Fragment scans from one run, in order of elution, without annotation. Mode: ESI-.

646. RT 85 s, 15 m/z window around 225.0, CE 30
peak(196.943, 100); peak(212.109, 40); peak(178.932, 33); peak(217.991, 12); peak(224.938, 12); peak(210.993, 11); peak(198.939, 10); peak(211.113, 9); peak(197.944, 8); peak(174.001, 8); peak(192.934, 8); peak(94.979, 7); peak(118.965, 7); peak(192.981, 6)

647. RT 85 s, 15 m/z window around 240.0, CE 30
peak(196.028, 100); peak(202.075, 69); peak(146.960, 67); peak(196.942, 66); peak(225.149, 62); peak(204.951, 51); peak(204.125, 50); peak(212.937, 49); peak(145.017, 48); peak(87.007, 46); peak(138.928, 45); peak(136.931, 44); peak(118.965, 40); peak(99.650, 40)

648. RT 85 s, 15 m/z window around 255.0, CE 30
peak(146.960, 100); peak(118.965, 58); peak(210.903, 55); peak(102.987, 47); peak(130.983, 46); peak(174.955, 45); peak(220.929, 43); peak(232.946, 42); peak(255.233, 33); peak(222.924, 31); peak(192.933, 29); peak(204.951, 28); peak(238.899, 26); peak(212.901, 26)

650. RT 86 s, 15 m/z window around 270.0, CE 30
peak(146.960, 100); peak(174.955, 51); peak(118.965, 31); peak(137.023, 29); peak(93.033, 24); peak(248.924, 23); peak(226.093, 20); peak(238.987, 17); peak(220.929, 16); peak(192.981, 15); peak(266.982, 15); peak(210.992, 12); peak(246.080, 11); peak(192.934, 10)

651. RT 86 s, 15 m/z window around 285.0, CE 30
peak(126.904, 100); peak(146.960, 74); peak(174.955, 48); peak(130.982, 34); peak(118.965, 28); peak(230.071, 27); peak(120.961, 27); peak(186.008, 20); peak(148.956, 19); peak(158.978, 18); peak(258.066, 16); peak(173.012, 14); peak(132.980, 12); peak(250.920, 10)

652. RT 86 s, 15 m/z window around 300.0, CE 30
peak(146.960, 100); peak(174.955, 66); peak(118.965, 11); peak(136.931, 3); peak(91.761, 3); peak(115.919, 3); peak(94.564, 3); peak(171.732, 3); peak(66.793, 2); peak(94.163, 2); peak(61.917, 2); peak(55.221, 2)

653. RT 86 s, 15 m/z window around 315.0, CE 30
peak(146.960, 100); peak(264.900, 76); peak(226.093, 54); peak(91.761, 49); peak(180.671, 48); peak(290.879, 47); peak(238.988, 47); peak(272.101, 45); peak(168.053, 43); peak(53.729, 38); peak(98.889, 38); peak(100.048, 38)

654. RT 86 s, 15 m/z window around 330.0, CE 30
peak(230.070, 100); peak(288.077, 79); peak(186.006, 76); peak(118.965, 33); peak(146.960, 30); peak(240.055, 29); peak(258.067, 28); peak(176.023, 27); peak(204.123, 26); peak(173.012, 24); peak(71.049, 23); peak(174.956, 19); peak(116.927, 18); peak(149.979, 18)

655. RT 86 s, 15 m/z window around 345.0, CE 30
peak(328.914, 100); peak(78.350, 90); peak(106.841, 87); peak(129.478, 82); peak(94.153, 82); peak(133.353, 81); peak(141.971, 78); peak(52.552, 69); peak(52.239, 68); peak(56.155, 63); peak(54.745, 62); peak(52.186, 62)

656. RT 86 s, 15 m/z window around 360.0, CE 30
peak(146.958, 100); peak(217.659, 99); peak(196.944, 92); peak(196.787, 90); peak(124.623, 88); peak(109.855, 88); peak(94.529, 82); peak(95.254, 79); peak(129.839, 79); peak(62.983, 78); peak(75.337, 78); peak(74.543, 74); peak(63.998, 70); peak(59.274, 68)

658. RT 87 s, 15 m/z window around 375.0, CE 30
peak(146.960, 100); peak(191.571, 53); peak(123.042, 50); peak(90.498, 47); peak(68.424, 45); peak(201.021, 45); peak(88.710, 44); peak(84.326, 43); peak(173.078, 42); peak(72.894, 42); peak(74.592, 41); peak(64.921, 39); peak(64.352, 38)

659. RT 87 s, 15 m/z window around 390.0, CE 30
peak(174.955, 100); peak(146.960, 84); peak(91.755, 76); peak(238.986, 53); peak(368.278, 52); peak(84.917, 48); peak(272.969, 47); peak(136.700, 45); peak(110.386, 44); peak(137.402, 43); peak(77.347, 43); peak(97.752, 42); peak(98.244, 41)

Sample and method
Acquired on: Thermo Q Exactive Orbitrap
Sample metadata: run type: standard; method: negative ion mode, C18 reversed phase; material: small molecule standard mixes; sample source: standards (STD); pulldowngroup: standards; chromatography: Reversed phase; Thermo Hypersil GOLD aQ C18 (100 x 2.1mm,1.9um)
Project: The native small molecule interaction landscape of transcription factors and essential enzymes in E. coli
